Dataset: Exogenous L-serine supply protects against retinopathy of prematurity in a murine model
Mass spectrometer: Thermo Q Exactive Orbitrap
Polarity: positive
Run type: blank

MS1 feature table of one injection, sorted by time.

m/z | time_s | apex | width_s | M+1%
75.064 | 65 | 7.0e3 | 30 | -
225.195 | 65 | 6.3e3 | 11 | -
144.950 | 67 | 3.5e4 | 34 | -
146.948 | 67 | 1.6e4 | 70 | -
89.071 | 68 | 5.3e4 | 5 | -
91.051 | 68 | 3.4e4 | 5 | -
116.082 | 68 | 3.2e4 | 5 | -
103.087 | 68 | 3.1e4 | 5 | -
158.092 | 68 | 1.6e4 | 4 | -
185.103 | 68 | 1.2e4 | 13 | -
147.076 | 68 | 1.2e4 | 7 | -
71.061 | 68 | 1.2e4 | 9 | -
130.097 | 68 | 1.2e4 | 13 | -
113.082 | 68 | 9.2e3 | 13 | -
129.077 | 68 | 8.0e3 | 12 | -
68.050 | 68 | 7.6e3 | 26 | -
102.055 | 70 | 1.5e4 | 46 | -
160.096 | 70 | 6.4e3 | 38 | -
135.101 | 70 | 6.3e3 | 33 | -
469.937 | 71 | 1.0e4 | 154 | -
74.108 | 72 | 1.2e4 | 58 | -
147.977 | 72 | 1.2e4 | 128 | -
311.262 | 72 | 6.3e3 | 13 | -
118.032 | 74 | 7.8e3 | 58 | -
164.081 | 76 | 5.7e4 | 5 | -
197.103 | 76 | 5.6e4 | 9 | -
175.097 | 76 | 5.5e4 | 5 | -
141.066 | 76 | 5.3e4 | 5 | -
139.086 | 76 | 5.3e4 | 5 | -
176.093 | 76 | 5.2e4 | 5 | -
84.045 | 76 | 5.1e4 | 104 | -
178.108 | 76 | 5.1e4 | 12 | -
183.087 | 76 | 5.1e4 | 12 | -
177.113 | 76 | 5.1e4 | 12 | -
129.066 | 76 | 5.1e4 | 5 | -
127.061 | 76 | 5.0e4 | 8 | -
127.050 | 76 | 5.0e4 | 5 | -
135.066 | 76 | 5.0e4 | 5 | -
139.061 | 76 | 4.7e4 | 5 | -
195.087 | 76 | 4.5e4 | 5 | -
150.066 | 76 | 4.4e4 | 5 | -
191.092 | 76 | 4.4e4 | 8 | -
130.061 | 76 | 4.4e4 | 90 | -
144.077 | 76 | 4.4e4 | 8 | -
161.082 | 76 | 4.2e4 | 7 | -
184.107 | 76 | 4.2e4 | 5 | -
115.050 | 76 | 4.2e4 | 5 | -
168.076 | 76 | 4.2e4 | 5 | -
107.061 | 76 | 4.1e4 | 5 | -
182.092 | 76 | 4.1e4 | 7 | -
121.076 | 76 | 4.1e4 | 8 | -
206.103 | 76 | 4.0e4 | 11 | -
202.108 | 76 | 4.0e4 | 7 | -
111.067 | 76 | 4.0e4 | 5 | -
103.050 | 76 | 3.8e4 | 5 | -
111.080 | 76 | 3.8e4 | 5 | -
99.092 | 76 | 3.8e4 | 5 | -
171.087 | 76 | 3.6e4 | 12 | -
205.108 | 76 | 3.6e4 | 9 | -
120.056 | 76 | 3.6e4 | 5 | -
169.072 | 76 | 3.5e4 | 5 | -
143.081 | 76 | 3.5e4 | 7 | -
178.097 | 76 | 3.4e4 | 8 | -
177.077 | 76 | 3.2e4 | 7 | -
154.061 | 76 | 3.1e4 | 7 | -
145.097 | 76 | 3.0e4 | 5 | -
186.087 | 76 | 2.9e4 | 8 | -
129.102 | 76 | 2.8e4 | 5 | -
128.045 | 76 | 2.8e4 | 5 | -
155.081 | 76 | 2.7e4 | 5 | -
101.035 | 76 | 2.6e4 | 7 | -
172.071 | 76 | 2.3e4 | 59 | -
141.102 | 76 | 2.3e4 | 5 | -
188.092 | 76 | 2.3e4 | 9 | -
132.077 | 76 | 2.2e4 | 5 | -
150.077 | 76 | 2.1e4 | 7 | -
82.066 | 76 | 2.1e4 | 20 | -
93.045 | 76 | 2.0e4 | 7 | -
187.003 | 76 | 2.0e4 | 34 | -
139.050 | 76 | 1.9e4 | 9 | -
174.087 | 76 | 1.8e4 | 12 | -
225.098 | 76 | 1.7e4 | 5 | -
194.092 | 76 | 1.7e4 | 12 | -
114.055 | 76 | 1.6e4 | 29 | -
173.081 | 76 | 1.5e4 | 5 | -
133.061 | 76 | 1.4e4 | 5 | -
182.128 | 76 | 1.3e4 | 13 | -
133.076 | 76 | 1.3e4 | 29 | -
96.081 | 76 | 1.1e4 | 27 | -
132.055 | 76 | 9.5e3 | 13 | -
132.065 | 76 | 8.5e3 | 47 | -
105.954 | 79 | 5.3e4 | 29 | -
680.479 | 79 | 1.0e4 | 151 | -
78.339 | 79 | 6.3e3 | 74 | -
83.086 | 79 | 6.1e3 | 8 | -
664.456 | 79 | 6.1e3 | 26 | -
145.013 | 80 | 3.5e4 | 21 | -
204.043 | 80 | 8.1e3 | 83 | -
350.073 | 80 | 6.1e3 | 15 | -
88.437 | 80 | 6.0e3 | 68 | -
73.065 | 84 | 6.2e3 | 12 | -
147.055 | 86 | 7.7e3 | 136 | -
84.439 | 87 | 7.4e3 | 100 | -
216.035 | 87 | 5.9e3 | 49 | -
144.950 | 88 | 3.7e4 | 18 | -
146.947 | 88 | 1.8e4 | 88 | -
74.085 | 88 | 1.1e4 | 73 | -
156.076 | 90 | 3.2e4 | 5 | -
150.077 | 90 | 9.9e3 | 36 | -
123.117 | 90 | 6.1e3 | 15 | -
350.077 | 91 | 9.1e3 | 77 | -
140.070 | 91 | 5.8e3 | 8 | -
199.985 | 93 | 8.8e3 | 86 | -
122.060 | 93 | 6.8e3 | 76 | -
420.318 | 93 | 6.5e3 | 80 | -
240.000 | 94 | 1.1e4 | 150 | -
283.044 | 94 | 8.6e3 | 113 | -
89.071 | 95 | 5.2e4 | 5 | -
116.082 | 95 | 3.6e4 | 7 | -
103.087 | 95 | 3.5e4 | 5 | -
141.077 | 95 | 3.3e4 | 5 | -
91.051 | 95 | 3.2e4 | 7 | -
155.092 | 95 | 2.8e4 | 5 | -
144.076 | 95 | 2.5e4 | 12 | -
103.050 | 95 | 2.4e4 | 5 | -
71.061 | 95 | 1.5e4 | 11 | -
133.062 | 95 | 1.2e4 | 9 | -
147.076 | 95 | 7.3e3 | 8 | -
159.157 | 95 | 5.9e3 | 20 | -
284.330 | 97 | 1.3e4 | 161 | -
638.571 | 97 | 6.9e3 | 114 | -
89.108 | 97 | 6.6e3 | 74 | -
533.441 | 98 | 7.1e3 | 33 | -
387.136 | 98 | 7.0e3 | 65 | -
343.131 | 98 | 6.8e3 | 28 | -
352.908 | 98 | 6.1e3 | 11 | -
137.065 | 98 | 5.9e3 | 15 | -
145.014 | 99 | 3.8e4 | 24 | -
204.014 | 99 | 9.3e3 | 148 | -
200.058 | 99 | 6.0e3 | 114 | -
252.996 | 101 | 6.2e3 | 34 | -
145.979 | 102 | 2.2e4 | 167 | -
191.110 | 102 | 6.7e3 | 17 | -
144.927 | 102 | 6.1e3 | 16 | -
390.963 | 102 | 5.8e3 | 15 | -
210.898 | 105 | 7.2e3 | 13 | -
392.959 | 106 | 5.9e3 | 10 | -
120.048 | 107 | 1.4e4 | 155 | -
203.138 | 107 | 9.5e3 | 159 | -
220.990 | 107 | 7.4e3 | 146 | -
117.066 | 109 | 5.5e4 | 5 | -
102.066 | 109 | 4.9e4 | 5 | -
116.082 | 109 | 2.8e4 | 5 | -
155.092 | 109 | 2.2e4 | 5 | -
91.051 | 109 | 1.8e4 | 5 | -
183.087 | 109 | 1.2e4 | 13 | -
197.103 | 109 | 1.1e4 | 12 | -
169.108 | 109 | 1.1e4 | 14 | -
102.075 | 109 | 7.3e3 | 12 | -
118.032 | 110 | 7.9e3 | 70 | -
362.180 | 110 | 6.0e3 | 8 | -
105.954 | 111 | 5.4e4 | 20 | -
145.013 | 111 | 3.4e4 | 7 | -
103.123 | 111 | 9.5e3 | 162 | -
156.961 | 111 | 7.4e3 | 142 | -
121.032 | 112 | 7.9e3 | 138 | -
178.108 | 112 | 5.8e3 | 17 | -
144.951 | 114 | 3.2e4 | 19 | -
146.948 | 114 | 1.4e4 | 9 | -
74.086 | 114 | 8.9e3 | 18 | -
178.097 | 114 | 6.7e3 | 8 | -
191.073 | 116 | 8.9e3 | 155 | -
84.439 | 116 | 6.9e3 | 22 | -
247.166 | 118 | 8.6e3 | 159 | -
225.041 | 118 | 8.1e3 | 111 | -
345.097 | 119 | 7.9e3 | 154 | -
285.297 | 120 | 3.4e4 | 176 | -
365.048 | 120 | 2.6e4 | 169 | -
532.439 | 120 | 1.9e4 | 148 | -
219.047 | 120 | 1.2e4 | 154 | -
127.075 | 120 | 7.3e3 | 53 | -
244.092 | 120 | 7.2e3 | 70 | -
259.117 | 120 | 6.2e3 | 8 | -
132.965 | 122 | 2.0e4 | 142 | -
157.170 | 122 | 8.3e3 | 161 | -
326.843 | 122 | 6.7e3 | 103 | -
550.627 | 122 | 6.5e3 | 34 | -
351.070 | 122 | 6.5e3 | 77 | -
750.561 | 123 | 1.3e4 | 151 | 44
105.954 | 126 | 5.3e4 | 9 | -
154.086 | 126 | 8.6e3 | 156 | -
160.096 | 127 | 6.6e3 | 17 | -
151.086 | 127 | 5.9e3 | 40 | -
515.412 | 128 | 8.4e3 | 133 | -
228.195 | 128 | 6.6e3 | 122 | -
282.051 | 128 | 5.8e3 | 66 | -
91.051 | 130 | 5.7e4 | 5 | -
151.098 | 130 | 5.7e4 | 5 | -
99.067 | 130 | 5.1e4 | 5 | -
156.076 | 130 | 5.0e4 | 5 | -
103.051 | 130 | 4.9e4 | 7 | -
131.081 | 130 | 4.9e4 | 5 | -
167.092 | 130 | 4.8e4 | 5 | -
144.077 | 130 | 4.6e4 | 4 | -
170.092 | 130 | 4.4e4 | 5 | -
89.035 | 130 | 4.1e4 | 10 | -
153.077 | 130 | 3.9e4 | 5 | -
142.097 | 130 | 3.8e4 | 5 | -
139.098 | 130 | 3.5e4 | 7 | -
142.061 | 130 | 3.3e4 | 5 | -
169.108 | 130 | 3.3e4 | 7 | -
129.066 | 130 | 3.0e4 | 5 | -
99.092 | 130 | 2.9e4 | 5 | -
126.103 | 130 | 2.9e4 | 5 | -
127.050 | 130 | 2.8e4 | 5 | -
145.097 | 130 | 2.7e4 | 8 | -
132.077 | 130 | 2.7e4 | 7 | -
127.061 | 130 | 2.6e4 | 7 | -
72.045 | 130 | 2.6e4 | 8 | -
143.081 | 130 | 2.5e4 | 5 | -
115.050 | 130 | 2.5e4 | 5 | -
71.061 | 130 | 2.4e4 | 7 | -
181.108 | 130 | 2.4e4 | 5 | -
197.103 | 130 | 2.4e4 | 7 | -
138.102 | 130 | 2.3e4 | 8 | -
194.103 | 130 | 2.0e4 | 5 | -
133.062 | 130 | 1.8e4 | 5 | -
147.076 | 130 | 1.7e4 | 8 | -
150.077 | 130 | 8.7e3 | 36 | -
132.065 | 130 | 8.2e3 | 25 | -
123.075 | 130 | 7.0e3 | 11 | -
153.065 | 130 | 6.9e3 | 16 | -
113.035 | 130 | 6.6e3 | 28 | -
167.018 | 132 | 1.7e4 | 148 | -
105.954 | 133 | 5.1e4 | 7 | -
391.960 | 133 | 2.0e4 | 155 | -
257.954 | 133 | 1.5e4 | 155 | -
258.975 | 133 | 1.2e4 | 100 | -
273.060 | 133 | 1.1e4 | 154 | -
128.953 | 133 | 7.7e3 | 104 | -
373.120 | 133 | 7.6e3 | 56 | -
259.117 | 133 | 6.5e3 | 35 | -
174.972 | 135 | 2.0e4 | 152 | -
224.044 | 135 | 1.0e4 | 60 | -
200.128 | 135 | 8.6e3 | 138 | -
388.341 | 135 | 8.0e3 | 148 | -
169.133 | 135 | 7.6e3 | 132 | -
342.974 | 135 | 6.5e3 | 68 | -
151.011 | 135 | 6.5e3 | 48 | -
177.127 | 135 | 6.2e3 | 14 | -
141.091 | 135 | 6.2e3 | 18 | -
84.064 | 135 | 6.1e3 | 11 | -
242.283 | 135 | 6.0e3 | 28 | -
310.131 | 136 | 1.0e4 | 82 | -
156.102 | 136 | 8.3e3 | 162 | -
533.442 | 136 | 6.5e3 | 30 | -
145.013 | 137 | 3.8e4 | 42 | -
415.211 | 137 | 8.5e3 | 93 | -
172.042 | 137 | 8.2e3 | 161 | -
139.075 | 137 | 7.2e3 | 25 | -
189.040 | 137 | 6.4e3 | 35 | -
230.053 | 139 | 2.1e4 | 154 | -
208.127 | 139 | 1.1e4 | 162 | -
113.054 | 139 | 7.9e3 | 157 | -
246.061 | 139 | 6.7e3 | 46 | -
250.987 | 140 | 5.6e4 | 163 | -
419.315 | 140 | 2.1e4 | 152 | -
396.915 | 140 | 1.8e4 | 146 | -
474.893 | 140 | 1.0e4 | 146 | -
420.951 | 140 | 8.6e3 | 84 | -
172.169 | 140 | 6.9e3 | 26 | -
196.884 | 140 | 6.1e3 | 12 | -
245.023 | 141 | 2.4e4 | 152 | -
254.974 | 141 | 1.5e4 | 150 | -
372.149 | 141 | 9.9e3 | 113 | -
282.047 | 141 | 9.0e3 | 64 | -
191.110 | 141 | 8.4e3 | 49 | -
105.070 | 141 | 6.3e3 | 17 | -
130.966 | 143 | 4.6e4 | 147 | -
198.987 | 143 | 1.7e4 | 155 | -
212.896 | 143 | 6.1e3 | 30 | -
172.133 | 143 | 5.9e3 | 24 | -
144.951 | 144 | 3.1e4 | 18 | -
146.949 | 144 | 1.4e4 | 17 | -
664.456 | 145 | 7.1e3 | 32 | -
252.996 | 145 | 6.8e3 | 12 | -
224.048 | 145 | 6.3e3 | 88 | -
230.049 | 147 | 1.2e4 | 148 | -
202.108 | 147 | 6.7e3 | 23 | -
751.564 | 148 | 7.5e3 | 30 | -
183.101 | 148 | 7.4e3 | 17 | -
350.077 | 148 | 7.4e3 | 29 | -
274.931 | 148 | 6.5e3 | 13 | -
210.898 | 148 | 6.2e3 | 49 | -
123.964 | 149 | 3.5e4 | 149 | -
252.125 | 149 | 7.5e3 | 58 | -
265.003 | 151 | 1.1e4 | 161 | -
412.889 | 151 | 7.8e3 | 142 | -
264.036 | 151 | 5.9e3 | 19 | -
147.012 | 152 | 1.6e4 | 76 | -
292.074 | 152 | 9.2e3 | 125 | -
231.046 | 152 | 8.7e3 | 147 | -
200.073 | 152 | 6.8e3 | 106 | -
125.096 | 152 | 6.6e3 | 49 | -
586.539 | 152 | 6.3e3 | 17 | -
258.269 | 152 | 6.2e3 | 40 | -
242.283 | 152 | 6.1e3 | 17 | -
221.723 | 152 | 5.9e3 | 68 | -
240.997 | 153 | 9.0e3 | 148 | -
362.180 | 153 | 6.5e3 | 23 | -
190.057 | 155 | 1.7e4 | 154 | -
353.935 | 155 | 1.3e4 | 114 | -
224.987 | 155 | 1.3e4 | 152 | -
221.897 | 155 | 1.2e4 | 131 | -
170.153 | 155 | 8.6e3 | 161 | -
169.133 | 155 | 6.8e3 | 20 | -
121.076 | 155 | 6.3e3 | 19 | -
379.237 | 156 | 1.0e4 | 103 | -
91.051 | 156 | 9.1e3 | 19 | -
161.082 | 156 | 6.6e3 | 17 | -
200.128 | 156 | 6.5e3 | 12 | -
168.076 | 156 | 6.4e3 | 24 | -
144.950 | 157 | 3.7e4 | 45 | -
74.085 | 157 | 1.0e4 | 29 | -
316.284 | 157 | 7.4e3 | 19 | -
350.073 | 157 | 7.4e3 | 14 | -
342.974 | 157 | 6.0e3 | 19 | -
219.899 | 160 | 1.3e4 | 125 | -
293.067 | 160 | 7.0e3 | 66 | -
347.037 | 160 | 6.8e3 | 65 | -
200.183 | 160 | 6.7e3 | 32 | -
628.193 | 163 | 1.4e4 | 9 | -
115.123 | 163 | 1.2e4 | 138 | -
885.365 | 163 | 1.2e4 | 8 | -
902.392 | 163 | 1.2e4 | 7 | -
554.174 | 164 | 1.6e4 | 9 | 39
469.114 | 164 | 9.1e3 | 6 | -
409.182 | 165 | 4.0e4 | 13 | -
144.950 | 165 | 3.8e4 | 9 | -
473.102 | 165 | 3.2e4 | 11 | 23
467.118 | 165 | 1.3e4 | 8 | -
411.178 | 165 | 7.5e3 | 7 | -
316.044 | 167 | 3.0e4 | 12 | -
330.060 | 168 | 1.9e4 | 7 | -
318.039 | 168 | 1.4e4 | 9 | -
488.933 | 169 | 1.5e4 | 5 | -
371.100 | 171 | 4.2e4 | 19 | 31
344.075 | 171 | 3.9e4 | 16 | -
391.004 | 171 | 3.8e4 | 8 | -
423.055 | 171 | 2.6e4 | 11 | -
388.013 | 171 | 2.5e4 | 8 | -
190.071 | 171 | 2.2e4 | 10 | -
285.220 | 171 | 2.1e4 | 8 | -
346.070 | 171 | 2.0e4 | 12 | -
425.051 | 171 | 1.9e4 | 8 | -
486.935 | 171 | 1.8e4 | 5 | -
126.022 | 171 | 1.5e4 | 33 | -
399.250 | 171 | 1.2e4 | 6 | -
310.041 | 172 | 5.4e4 | 14 | -
361.221 | 172 | 4.3e4 | 10 | -
329.171 | 172 | 3.9e4 | 9 | -
389.111 | 172 | 3.7e4 | 11 | -
446.904 | 172 | 3.0e4 | 13 | -
449.348 | 172 | 2.8e4 | 10 | -
325.200 | 172 | 2.2e4 | 7 | -
167.034 | 172 | 1.9e4 | 7 | -
111.117 | 172 | 1.7e4 | 8 | -
302.008 | 173 | 5.7e4 | 10 | -
378.992 | 173 | 5.1e4 | 9 | -
272.200 | 173 | 5.0e4 | 9 | -
250.999 | 173 | 4.6e4 | 10 | -
387.981 | 173 | 4.3e4 | 10 | -
219.174 | 173 | 4.2e4 | 13 | -
355.069 | 173 | 4.1e4 | 13 | -
380.988 | 173 | 3.7e4 | 6 | -
71.991 | 173 | 3.6e4 | 6 | -
565.902 | 173 | 3.4e4 | 8 | -
199.169 | 173 | 3.0e4 | 33 | -
228.232 | 173 | 2.9e4 | 47 | -
249.184 | 173 | 2.8e4 | 17 | -
327.084 | 173 | 2.7e4 | 6 | -
607.932 | 173 | 2.4e4 | 6 | -
316.284 | 173 | 2.0e4 | 12 | -
331.107 | 173 | 2.0e4 | 8 | -
405.877 | 173 | 2.0e4 | 6 | -
339.949 | 173 | 2.0e4 | 8 | -
348.937 | 173 | 1.9e4 | 9 | -
270.315 | 173 | 1.6e4 | 8 | -
227.943 | 175 | 5.6e4 | 9 | -
622.967 | 175 | 5.5e4 | 8 | -
129.050 | 175 | 5.2e4 | 11 | -
248.058 | 175 | 5.2e4 | 10 | -
527.869 | 175 | 5.1e4 | 8 | -
624.965 | 175 | 4.6e4 | 6 | -
340.957 | 175 | 4.4e4 | 8 | -
140.010 | 175 | 4.0e4 | 10 | -
113.060 | 175 | 3.9e4 | 24 | -
466.174 | 175 | 3.9e4 | 10 | -
299.061 | 175 | 3.9e4 | 10 | -
347.950 | 175 | 3.7e4 | 9 | -
